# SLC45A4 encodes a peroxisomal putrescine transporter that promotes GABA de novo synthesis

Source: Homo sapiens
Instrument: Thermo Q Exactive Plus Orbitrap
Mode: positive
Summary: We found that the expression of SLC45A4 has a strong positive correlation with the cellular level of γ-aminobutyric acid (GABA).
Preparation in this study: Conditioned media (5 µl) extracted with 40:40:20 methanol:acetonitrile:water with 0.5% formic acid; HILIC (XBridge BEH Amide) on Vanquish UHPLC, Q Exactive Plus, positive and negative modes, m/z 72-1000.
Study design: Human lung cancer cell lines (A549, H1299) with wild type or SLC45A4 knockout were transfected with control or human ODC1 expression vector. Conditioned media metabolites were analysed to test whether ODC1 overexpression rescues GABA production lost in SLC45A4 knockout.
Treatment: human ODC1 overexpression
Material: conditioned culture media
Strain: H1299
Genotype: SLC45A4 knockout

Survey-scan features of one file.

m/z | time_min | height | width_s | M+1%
526.964 | 6.25 | 2.7e5 | 8 | -
533.910 | 6.25 | 2.7e5 | 3 | -
551.939 | 6.26 | 2.7e5 | 4 | -
106.972 | 6.26 | 1.0e6 | 13 | -
105.026 | 6.26 | 7.1e5 | 1 | -
294.939 | 6.27 | 1.1e6 | 15 | -
384.208 | 6.27 | 7.7e5 | 13 | 14
520.946 | 6.27 | 5.3e5 | 7 | -
187.076 | 6.27 | 4.7e5 | 3 | -
152.203 | 6.27 | 2.3e6 | 2 | -
316.921 | 6.27 | 1.1e6 | 9 | -
398.924 | 6.27 | 9.6e5 | 13 | -
542.928 | 6.27 | 4.8e5 | 7 | -
329.008 | 6.27 | 3.3e5 | 18 | -
186.916 | 6.28 | 3.9e5 | 3 | -
176.055 | 6.28 | 3.0e5 | 3 | -
272.957 | 6.29 | 5.5e5 | 10 | -
378.922 | 6.29 | 3.7e5 | 8 | -
210.957 | 6.30 | 2.2e6 | 18 | -
280.954 | 6.30 | 1.3e6 | 20 | -
261.131 | 6.30 | 1.1e6 | 21 | 10
365.136 | 6.30 | 9.1e5 | 15 | -
106.972 | 6.30 | 8.9e5 | 2 | -
522.925 | 6.30 | 2.7e5 | 8 | -
318.900 | 6.30 | 5.1e5 | 9 | -
144.985 | 6.30 | 4.5e5 | 2 | -
273.168 | 6.30 | 3.9e5 | 16 | -
171.063 | 6.30 | 3.2e5 | 4 | -
173.079 | 6.31 | 3.0e6 | 8 | 7
274.910 | 6.31 | 4.9e5 | 9 | -
217.105 | 6.31 | 2.5e6 | 15 | 10
215.126 | 6.31 | 1.0e6 | 14 | 10
201.073 | 6.31 | 4.9e5 | 21 | -
139.012 | 6.31 | 3.2e5 | 4 | -
168.946 | 6.33 | 1.3e6 | 11 | -
296.918 | 6.33 | 6.3e5 | 10 | -
380.901 | 6.33 | 3.5e5 | 9 | -
215.089 | 6.33 | 3.0e5 | 5 | -
234.918 | 6.33 | 1.4e6 | 10 | -
203.223 | 6.34 | 1.8e6 | 24 | 12
153.206 | 6.35 | 3.8e5 | 37 | -
150.179 | 6.36 | 1.3e6 | 39 | -
105.026 | 6.36 | 3.0e5 | 3 | -
147.163 | 6.36 | 2.8e5 | 34 | -
146.165 | 6.36 | 2.2e7 | 39 | 8
152.203 | 6.36 | 4.9e6 | 37 | 4
129.139 | 6.36 | 1.2e6 | 39 | -
112.113 | 6.36 | 5.4e5 | 39 | -
151.197 | 6.37 | 1.6e6 | 36 | -
184.889 | 6.38 | 2.8e5 | 42 | -
176.140 | 6.58 | 5.6e5 | 18 | -
132.077 | 6.59 | 1.2e6 | 9 | -
132.066 | 6.61 | 4.2e6 | 13 | 6
86.061 | 6.61 | 3.8e5 | 15 | -
90.056 | 6.61 | 6.2e5 | 12 | -
162.907 | 6.67 | 3.9e5 | 71 | -
175.001 | 6.72 | 6.7e5 | 41 | -
200.005 | 6.72 | 3.5e5 | 42 | -
151.109 | 6.78 | 1.1e6 | 8 | -
194.118 | 6.82 | 5.1e5 | 83 | -
162.113 | 6.83 | 4.7e5 | 8 | 9
75.056 | 6.89 | 7.6e5 | 586 | -
114.103 | 6.89 | 4.2e5 | 41 | -
199.002 | 6.89 | 5.1e6 | 44 | -
181.029 | 6.89 | 3.4e6 | 42 | -
165.051 | 6.89 | 8.0e5 | 43 | -
200.023 | 6.89 | 6.4e5 | 41 | -
241.050 | 6.89 | 6.0e5 | 39 | -
202.994 | 6.89 | 2.9e5 | 42 | -
140.002 | 6.90 | 5.4e5 | 42 | -
129.066 | 6.91 | 3.6e5 | 10 | -
378.249 | 6.92 | 1.7e6 | 162 | -
222.055 | 6.92 | 4.3e5 | 39 | -
578.906 | 6.92 | 4.3e5 | 9 | -
588.960 | 6.92 | 2.6e5 | 9 | -
571.933 | 6.93 | 4.2e6 | 9 | 20
554.906 | 6.93 | 3.3e6 | 9 | 19
200.997 | 6.93 | 2.0e6 | 43 | 6
537.879 | 6.93 | 8.1e5 | 9 | 19
569.938 | 6.93 | 7.8e5 | 9 | 21
552.911 | 6.93 | 6.2e5 | 9 | 19
383.205 | 6.96 | 1.6e6 | 83 | -
187.058 | 6.96 | 2.7e5 | 14 | -
120.066 | 6.98 | 1.2e6 | 21 | 5
102.056 | 6.98 | 2.9e5 | 45 | -
384.208 | 7.08 | 3.1e5 | 66 | -
365.106 | 7.29 | 3.6e5 | 8 | 15
166.054 | 7.43 | 3.9e5 | 15 | -
131.118 | 7.43 | 3.5e5 | 25 | -
208.170 | 7.45 | 2.9e5 | 550 | -
152.203 | 7.50 | 7.9e5 | 23 | -
151.048 | 7.52 | 3.1e5 | 10 | -
169.059 | 7.52 | 6.3e6 | 11 | 6
147.077 | 7.53 | 6.9e7 | 13 | 6
130.050 | 7.53 | 2.3e7 | 13 | 6
84.045 | 7.53 | 4.9e6 | 13 | -
101.072 | 7.53 | 1.4e6 | 14 | 5
171.077 | 7.53 | 1.1e6 | 12 | 8
185.033 | 7.53 | 3.5e5 | 9 | -
290.966 | 7.53 | 2.7e5 | 18 | -
191.041 | 7.54 | 1.4e6 | 15 | -
148.074 | 7.55 | 5.2e5 | 13 | -
419.276 | 7.56 | 4.3e5 | 121 | -
155.043 | 7.83 | 2.9e5 | 20 | -
87.056 | 7.85 | 2.7e5 | 25 | -
133.061 | 7.86 | 3.5e6 | 23 | 5
177.025 | 7.88 | 4.8e5 | 23 | -
181.994 | 8.22 | 4.6e5 | 156 | -
152.203 | 8.28 | 8.4e5 | 47 | -
152.203 | 8.40 | 1.5e6 | 8 | -
225.149 | 8.42 | 4.3e5 | 6 | -
152.203 | 8.43 | 1.5e6 | 4 | -
297.058 | 8.43 | 2.9e5 | 9 | -
162.907 | 8.50 | 3.8e5 | 105 | -
152.203 | 8.56 | 1.4e6 | 6 | -
152.203 | 8.61 | 1.5e6 | 4 | -
152.203 | 8.67 | 1.4e6 | 4 | 8
146.165 | 8.73 | 7.3e6 | 63 | 8
150.179 | 8.73 | 4.7e5 | 61 | -
129.139 | 8.73 | 4.3e5 | 61 | 9
152.203 | 8.74 | 1.6e6 | 8 | -
157.134 | 8.74 | 2.3e6 | 167 | 9
151.197 | 8.74 | 5.0e5 | 61 | -
208.044 | 8.74 | 3.1e5 | 149 | -
156.077 | 8.75 | 7.4e5 | 78 | -
130.050 | 8.76 | 1.3e6 | 8 | 6
84.045 | 8.77 | 7.5e5 | 8 | 5
102.056 | 8.77 | 4.2e5 | 10 | -
148.061 | 8.77 | 1.1e7 | 7 | 6
176.140 | 8.78 | 4.9e5 | 64 | -
192.025 | 8.78 | 4.8e5 | 7 | -
102.067 | 8.82 | 2.7e5 | 585 | -
152.203 | 8.90 | 1.5e6 | 7 | -
134.045 | 8.92 | 5.8e5 | 16 | -
114.103 | 9.00 | 3.0e5 | 103 | -
152.203 | 9.07 | 1.3e6 | 7 | -
152.203 | 9.13 | 1.4e6 | 4 | -
128.954 | 9.16 | 3.1e5 | 97 | -
152.203 | 9.17 | 1.4e6 | 7 | -
257.100 | 9.39 | 3.2e5 | 22 | -
147.077 | 9.50 | 6.6e5 | 30 | -
183.965 | 9.54 | 3.2e5 | 12 | -
277.129 | 9.55 | 2.9e5 | 383 | -
142.939 | 9.56 | 1.2e6 | 13 | -
361.222 | 9.56 | 1.1e6 | 200 | -
379.253 | 9.56 | 3.4e5 | 74 | 14
262.888 | 9.56 | 6.2e5 | 9 | -
257.933 | 9.56 | 4.7e5 | 11 | -
383.204 | 9.79 | 1.4e6 | 194 | 20
230.079 | 9.79 | 2.7e5 | 564 | -
261.110 | 9.80 | 2.8e5 | 347 | -
241.031 | 10.10 | 5.9e5 | 28 | 6
162.907 | 10.55 | 2.8e5 | 68 | -
181.994 | 10.58 | 3.5e5 | 350 | -
202.084 | 10.67 | 3.7e5 | 556 | -
146.165 | 10.74 | 2.4e6 | 44 | -
152.203 | 10.75 | 5.2e5 | 35 | -
175.119 | 10.76 | 3.7e6 | 26 | -
180.136 | 10.78 | 1.4e6 | 25 | -
181.139 | 10.79 | 3.1e7 | 26 | -
203.121 | 10.79 | 1.0e6 | 28 | -
182.136 | 10.82 | 4.5e5 | 26 | -
117.104 | 10.84 | 6.7e5 | 28 | -
130.098 | 10.85 | 7.9e5 | 33 | -
135.115 | 10.86 | 7.0e6 | 34 | -
132.115 | 10.86 | 2.6e6 | 34 | -
134.131 | 10.86 | 6.8e5 | 33 | -
74.079 | 10.87 | 6.2e5 | 34 | -
127.098 | 10.87 | 3.0e5 | 31 | -
151.109 | 10.88 | 4.2e5 | 33 | -
419.276 | 10.94 | 4.1e5 | 179 | -
121.088 | 11.17 | 2.8e5 | 36 | -
138.114 | 11.19 | 5.3e5 | 38 | -
122.109 | 11.24 | 5.5e5 | 39 | 6
139.135 | 11.24 | 1.4e6 | 39 | -
130.087 | 11.54 | 3.7e5 | 45 | -
147.113 | 11.54 | 1.0e6 | 30 | -
146.165 | 12.76 | 3.5e6 | 36 | 8
176.140 | 12.76 | 3.0e5 | 70 | -
152.203 | 12.77 | 7.9e5 | 35 | 9
154.073 | 13.07 | 8.5e5 | 628 | -
88.051 | 13.18 | 2.3e6 | 591 | 3
128.954 | 15.47 | 4.0e5 | 121 | -
419.276 | 15.51 | 3.0e5 | 106 | -
152.203 | 15.55 | 1.1e6 | 11 | -
151.197 | 15.61 | 3.8e5 | 14 | -
146.165 | 15.62 | 6.4e6 | 14 | 8
257.100 | 15.62 | 3.4e5 | 501 | -
314.181 | 15.62 | 3.1e5 | 68 | -
152.203 | 15.62 | 1.4e6 | 8 | 8
165.051 | 15.62 | 8.9e5 | 27 | 5
209.102 | 15.65 | 4.7e5 | 167 | -
176.140 | 15.65 | 4.4e5 | 26 | -
270.155 | 15.65 | 3.9e5 | 142 | -
150.179 | 15.65 | 3.8e5 | 14 | -
129.139 | 15.65 | 3.4e5 | 14 | -
226.129 | 15.65 | 3.0e5 | 161 | -
106.087 | 15.66 | 4.1e5 | 337 | -
119.090 | 15.68 | 4.9e5 | 342 | 9
139.050 | 15.69 | 3.8e5 | 158 | -
118.087 | 15.70 | 8.9e6 | 578 | -
343.145 | 15.70 | 3.2e5 | 12 | 32
182.103 | 15.70 | 3.1e5 | 140 | -
133.097 | 15.70 | 3.3e5 | 154 | -
130.061 | 15.73 | 5.5e5 | 101 | -
142.948 | 15.76 | 5.6e5 | 152 | -
136.062 | 15.78 | 3.3e5 | 541 | -
144.041 | 15.79 | 4.6e5 | 42 | -
208.044 | 15.79 | 3.7e5 | 42 | -
112.051 | 15.80 | 9.4e5 | 581 | -
344.228 | 15.80 | 6.7e5 | 551 | -
186.062 | 15.80 | 4.0e5 | 29 | -
252.144 | 15.80 | 3.6e5 | 143 | -
89.035 | 15.80 | 1.2e6 | 47 | -
188.128 | 15.81 | 2.9e5 | 159 | -
104.071 | 15.84 | 8.6e5 | 151 | -
116.071 | 15.84 | 4.4e5 | 144 | -
134.081 | 15.84 | 4.0e5 | 98 | -
224.113 | 15.87 | 2.7e5 | 603 | -
156.077 | 15.89 | 4.0e5 | 79 | -
148.097 | 15.90 | 2.8e5 | 165 | -
87.045 | 15.94 | 3.3e5 | 330 | -
122.082 | 15.94 | 1.9e6 | 157 | -
312.254 | 16.31 | 7.3e5 | 319 | -
217.108 | 16.41 | 3.6e5 | 168 | -
156.041 | 16.41 | 5.6e5 | 153 | -
340.249 | 16.42 | 3.0e5 | 159 | -
279.159 | 16.48 | 1.0e6 | 327 | -
144.982 | 16.67 | 5.2e5 | 210 | -
327.142 | 16.71 | 4.7e5 | 135 | -
388.255 | 16.71 | 4.1e5 | 389 | -
166.108 | 16.75 | 3.8e5 | 318 | -
132.102 | 16.77 | 3.1e5 | 357 | -
175.097 | 16.80 | 2.8e5 | 339 | -
88.076 | 16.96 | 5.5e5 | 525 | -
210.134 | 17.08 | 2.9e5 | 370 | -
146.165 | 17.15 | 8.6e5 | 61 | -
245.150 | 17.49 | 3.2e5 | 74 | -
151.097 | 17.80 | 2.8e6 | 633 | -
168.123 | 17.80 | 1.4e6 | 617 | -
300.202 | 17.80 | 9.8e5 | 610 | -
239.128 | 17.82 | 6.0e5 | 148 | -
228.196 | 17.82 | 3.4e5 | 27 | 14
212.150 | 17.84 | 7.5e5 | 718 | -
288.290 | 17.88 | 4.0e5 | 23 | 20
100.076 | 17.89 | 4.3e5 | 356 | -
371.316 | 17.90 | 7.4e5 | 9 | 22
388.342 | 17.90 | 5.7e5 | 9 | 25
391.285 | 17.93 | 3.6e5 | 11 | -
393.298 | 17.93 | 3.0e5 | 9 | 22
122.097 | 17.99 | 1.5e6 | 50 | 10
419.316 | 17.99 | 5.5e5 | 8 | 28
383.204 | 18.06 | 1.2e6 | 101 | 19
138.092 | 18.08 | 4.9e5 | 168 | -
680.481 | 18.38 | 5.2e5 | 11 | 46
647.459 | 18.60 | 5.9e5 | 14 | 46
204.052 | 19.03 | 3.5e5 | 183 | -
310.202 | 19.07 | 6.5e5 | 145 | -
203.068 | 19.11 | 3.9e5 | 143 | -
178.123 | 19.86 | 4.1e5 | 87 | 11
116.107 | 19.95 | 3.8e5 | 226 | -
102.128 | 19.95 | 1.3e6 | 81 | 8
154.073 | 20.33 | 5.6e5 | 95 | -
88.113 | 20.55 | 2.1e6 | 54 | 6
88.051 | 20.78 | 1.7e6 | 40 | -
129.103 | 20.82 | 4.5e5 | 67 | -
115.087 | 21.40 | 1.7e6 | 62 | 6
117.114 | 21.66 | 3.0e5 | 22 | -
176.140 | 21.70 | 6.1e5 | 37 | -
